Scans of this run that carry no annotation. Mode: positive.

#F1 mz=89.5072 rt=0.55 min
- STRONG, > 20 %: 78.000,87.005,74.998,65.993,72.938
- MEDIUM, 5–20 %: 72.082,71.941,55.935
- WEAK, ≤ 5 %: 54.938,88.005

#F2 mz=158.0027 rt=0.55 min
- STRONG, > 20 %: 106.993,125.003
- MEDIUM, 5–20 %: 78.998,128.951,97.008,158.004
- WEAK, ≤ 5 %: 112.113,135.946,55.935

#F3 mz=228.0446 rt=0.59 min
- STRONG, > 20 %: 205.029,187.019
- MEDIUM, 5–20 %: 182.097,200.128,163.941,210.112,228.047,159.024,130.008
- WEAK, ≤ 5 %: 86.097,201.008

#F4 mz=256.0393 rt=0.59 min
- STRONG, > 20 %: 233.025,215.014,182.097,228.103
- MEDIUM, 5–20 %: 210.092,187.018

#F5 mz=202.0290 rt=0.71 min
- STRONG, > 20 %: 184.134
- MEDIUM, 5–20 %: 130.008,161.003,156.175,184.097,148.019,179.014
- WEAK, ≤ 5 %: 156.139

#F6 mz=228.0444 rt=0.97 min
- STRONG, > 20 %: 205.029,182.097,187.019
- MEDIUM, 5–20 %: 163.941,130.008,200.128,210.112,228.048,86.097,159.024
- WEAK, ≤ 5 %: 182.118,128.951

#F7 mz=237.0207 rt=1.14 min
- STRONG, > 20 %: 190.989,218.949,172.979
- MEDIUM, 5–20 %: 214.005,191.990,200.938,84.960,196.046,154.968,186.032
- WEAK, ≤ 5 %: 214.057,214.027,213.937

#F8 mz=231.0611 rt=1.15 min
- STRONG, > 20 %: 185.030,213.025,167.019,203.040,208.046
- MEDIUM, 5–20 %: 201.025,190.036,129.004,157.035,195.014,189.025,173.030,155.019,143.019,171.014,147.014,183.014,186.032
- WEAK, ≤ 5 %: 161.030,127.039,214.026

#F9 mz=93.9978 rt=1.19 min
- STRONG, > 20 %: 71.030,62.025
- MEDIUM, 5–20 %: 82.014

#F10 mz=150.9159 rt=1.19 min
- STRONG, > 20 %: 110.009,128.020,82.015,68.983
- MEDIUM, 5–20 %: 100.025,86.993
- WEAK, ≤ 5 %: 66.020

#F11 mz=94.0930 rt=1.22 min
- STRONG, > 20 %: 71.030,62.025
- MEDIUM, 5–20 %: 82.015

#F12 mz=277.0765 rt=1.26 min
- STRONG, > 20 %: 277.078,189.025,129.004,147.014,155.019,258.964,240.954,173.030,258.930,159.014,185.030,231.038,171.015
- MEDIUM, 5–20 %: 217.952,167.020,143.019,187.046,253.931,235.922,153.003,259.965,205.057,213.026,171.051,235.962,161.030,241.954,218.949,199.045,141.004,84.961,201.061,223.987,216.951,217.057,183.014

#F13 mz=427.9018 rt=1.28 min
- STRONG, > 20 %: 376.942,358.931,216.951,230.139
- MEDIUM, 5–20 %: 246.134,212.129,375.944,248.150,373.946,217.953,391.209,234.962,242.952,340.920,260.962,357.933,244.949,198.940,262.960,409.222,194.118,355.935,84.081
- WEAK, ≤ 5 %: 235.963,265.177,228.124,345.951,355.187

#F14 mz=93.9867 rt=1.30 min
- STRONG, > 20 %: 71.030,62.025
- MEDIUM, 5–20 %: 82.015

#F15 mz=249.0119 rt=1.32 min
- STRONG, > 20 %: 184.970,202.981,179.991,166.960
- MEDIUM, 5–20 %: 226.057,203.040,231.927,231.036,185.030,129.004,147.014,189.025,208.046,156.975,198.002,143.019,161.981,220.982
- WEAK, ≤ 5 %: 159.014,155.019,173.030,249.014

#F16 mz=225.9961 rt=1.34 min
- STRONG, > 20 %: 184.970,202.981
- MEDIUM, 5–20 %: 166.960,179.991,156.975,198.002

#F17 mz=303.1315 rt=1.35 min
- STRONG, > 20 %: 234.835,218.861,280.906,182.903,238.940,256.951
- MEDIUM, 5–20 %: 236.871,262.895,303.131,252.845,252.913,284.879,180.904,196.878,114.894
- WEAK, ≤ 5 %: 159.006,123.092,166.951

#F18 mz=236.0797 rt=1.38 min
- STRONG, > 20 %: 149.012,236.081,177.067
- MEDIUM, 5–20 %: 176.059,162.043,218.860,192.090

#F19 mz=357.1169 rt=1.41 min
- STRONG, > 20 %: 212.853,214.851,338.781,357.120,198.877,180.905,196.879,220.859
- MEDIUM, 5–20 %: 193.983,236.833,218.861,194.986,195.982,237.158,339.110,238.869,196.050,213.076,234.835,267.008
- WEAK, ≤ 5 %: 112.896,340.090,238.832

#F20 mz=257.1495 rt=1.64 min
- STRONG, > 20 %: 257.149,96.045,168.066
- MEDIUM, 5–20 %: 167.118,239.103

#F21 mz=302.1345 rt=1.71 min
- STRONG, > 20 %: 140.035,70.066,302.132,128.071
- MEDIUM, 5–20 %: 85.029,140.071,155.082,126.055,284.116,284.077,127.040,97.029,256.130,284.152,205.082,154.050
- WEAK, ≤ 5 %: 127.087,108.045,214.071,122.024,159.077

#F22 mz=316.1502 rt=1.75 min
- STRONG, > 20 %: 316.146,70.066,270.145,141.103,184.060,169.098,298.131,142.087
- MEDIUM, 5–20 %: 84.082,219.099,298.094,97.029,252.136,241.119,114.055,187.108,299.126,102.056,72.081,227.104,155.082,154.051,154.087,280.121,173.057,116.071,148.061,84.045,127.039
- WEAK, ≤ 5 %: 130.087,130.050,281.077,128.071,257.112,126.055,81.034

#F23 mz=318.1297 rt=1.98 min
- STRONG, > 20 %: 272.125,182.093,70.066,228.099,186.076,256.130
- MEDIUM, 5–20 %: 97.029,300.072,254.114,300.111,204.098,127.016,300.147,118.087,282.062,156.066,72.082,128.071,81.034,144.066,85.029,116.071,301.105,114.056,127.039,236.102,174.076,253.119,270.108,126.055,241.083,274.141,234.040,240.088,201.053,224.104

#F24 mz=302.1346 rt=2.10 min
- STRONG, > 20 %: 302.134,140.035,128.071
- MEDIUM, 5–20 %: 70.066,85.029,284.077,284.115,256.131,97.029,140.070,125.048,127.040
- WEAK, ≤ 5 %: 257.112,81.034,284.150,285.110,138.092,182.080,122.024,159.078,154.051,69.034,109.029,155.082,140.107,256.082,238.119,225.088,267.099,73.029,266.066,178.050

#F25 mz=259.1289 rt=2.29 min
- STRONG, > 20 %: 259.128,242.103,81.034
- MEDIUM, 5–20 %: 126.092,214.107,84.045,97.029,84.082,128.071,232.119,213.124,241.118,130.050,116.071,205.029,69.034,213.088,70.066,241.084,187.019,127.040
- WEAK, ≤ 5 %: 99.045,102.056,169.098,196.096,85.029,98.097,196.061,97.077,180.066,147.113,172.097,224.091,194.045,195.076,148.061

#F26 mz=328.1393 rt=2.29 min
- STRONG, > 20 %: 86.061,310.131,166.086,310.094,97.029,70.066
- MEDIUM, 5–20 %: 164.071,73.029,85.029,292.119,133.050,110.072,96.045,81.034,282.104,72.082,152.057,212.092,115.039,114.055,149.060,69.034,238.071,292.084,207.067,57.034,156.077,138.055,109.029,126.056,169.036,98.986,84.045,155.082,180.065,166.051

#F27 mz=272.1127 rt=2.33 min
- STRONG, > 20 %: 272.112,111.045
- MEDIUM, 5–20 %: 96.045,110.061,254.103,83.050
- WEAK, ≤ 5 %: 97.029,70.066,213.087,182.079,254.065,162.076,127.039,192.066

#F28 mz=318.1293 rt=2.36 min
- STRONG, > 20 %: 272.125,156.066,318.125,182.093,300.146,228.099,138.055,70.066,300.109,254.115,256.130
- MEDIUM, 5–20 %: 186.076,97.029,85.029,301.104,168.066,144.066,127.040,241.083,282.099,81.034,236.104,273.104,224.104,142.087,187.108,270.109,204.100,84.082,174.113,247.039,237.087,258.094,240.087,300.070,129.103

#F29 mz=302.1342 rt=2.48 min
- STRONG, > 20 %: 70.066,302.133
- MEDIUM, 5–20 %: 155.082,125.048,140.071,128.071,284.116,127.087,126.056,178.050,205.082,256.082,256.130
- WEAK, ≤ 5 %: 140.035,196.060,72.082,284.151,122.061,285.109,225.087

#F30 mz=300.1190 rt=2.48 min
- STRONG, > 20 %: 184.074,104.108,168.078
- MEDIUM, 5–20 %: 237.088,268.082,282.101,70.066,254.112,282.133,97.029,96.045,127.040,126.092,86.097
- WEAK, ≤ 5 %: 138.055,168.065,222.077,169.036,81.034,84.045,109.029,122.061,283.095,264.088,156.077,236.094,126.055,255.099,240.088

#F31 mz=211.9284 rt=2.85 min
- STRONG, > 20 %: 124.040
- MEDIUM, 5–20 %: 152.071

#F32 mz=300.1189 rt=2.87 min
- STRONG, > 20 %: 168.078,70.066,208.061,236.092,203.103
- MEDIUM, 5–20 %: 273.067,213.124,282.100,227.062,96.045,214.128,87.045,282.136,254.115,126.092,255.098,186.008,268.082,219.065,190.086,283.094,130.050,138.057
- WEAK, ≤ 5 %: 84.045,126.056,97.029,85.029,195.114

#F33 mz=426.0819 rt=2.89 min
- STRONG, > 20 %: 315.051,297.040,186.008,167.997,269.045,204.019,251.035
- MEDIUM, 5–20 %: 287.056,408.140
- WEAK, ≤ 5 %: 140.002

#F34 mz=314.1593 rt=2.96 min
- STRONG, > 20 %: 296.075
- MEDIUM, 5–20 %: 224.054,297.077,278.064

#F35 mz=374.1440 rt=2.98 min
- STRONG, > 20 %: 70.066,199.108,259.093,227.103,374.147
- MEDIUM, 5–20 %: 241.083,356.136,277.104
- WEAK, ≤ 5 %: 162.092

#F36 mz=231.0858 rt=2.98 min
- STRONG, > 20 %: 213.124,123.092
- MEDIUM, 5–20 %: 195.113

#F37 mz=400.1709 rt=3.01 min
- STRONG, > 20 %: 256.130,155.011
- MEDIUM, 5–20 %: 208.060,382.172,274.141,98.985,130.050,238.070,70.066,81.034,340.161
- WEAK, ≤ 5 %: 84.045,254.113,173.022,364.152

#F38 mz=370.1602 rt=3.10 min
- STRONG, > 20 %: 256.130,156.078,237.124,97.029,178.087,70.066,81.034,206.081,110.072,130.050
- MEDIUM, 5–20 %: 84.045,136.040,85.029,352.147,208.062,353.135,238.093,352.106,150.092,271.093,195.078,142.051,209.130,168.078,84.082,241.082,111.045,209.093,299.026,73.029,96.045,192.066,109.029,69.034,304.168,114.056

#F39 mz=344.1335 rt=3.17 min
- STRONG, > 20 %: 326.126,265.060,162.077,70.066,165.055,308.115,97.029,201.087,85.029,280.121,212.067,247.050,73.029
- MEDIUM, 5–20 %: 81.034,212.092,127.040,298.141,182.080,136.076,192.065,84.045,194.082,212.104,205.055,144.066,282.146,274.975,240.057,327.122,123.045,87.045,184.050,256.964,69.034,130.050,147.066

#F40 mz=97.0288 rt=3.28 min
- STRONG, > 20 %: 97.029
- MEDIUM, 5–20 %: 69.034,70.066
- WEAK, ≤ 5 %: 71.014,53.003

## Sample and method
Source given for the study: cereal vinegar sediment (food)
MS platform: Q Exactive HF-X
Preparation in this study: 100 mg sediment extracted with 80% methanol containing 2-chlorophenylalanine, bead grinding, ultrasonication, centrifugation, 0.22 um filtration. Vanquish UHPLC, HSS T3 column, Q Exactive HF-X, positive mode, DDA HCD.
Method: positive mode, HSS T3, Q Exactive HF-X
Extract: 80% methanol
Material: cereal vinegar sediment
Project: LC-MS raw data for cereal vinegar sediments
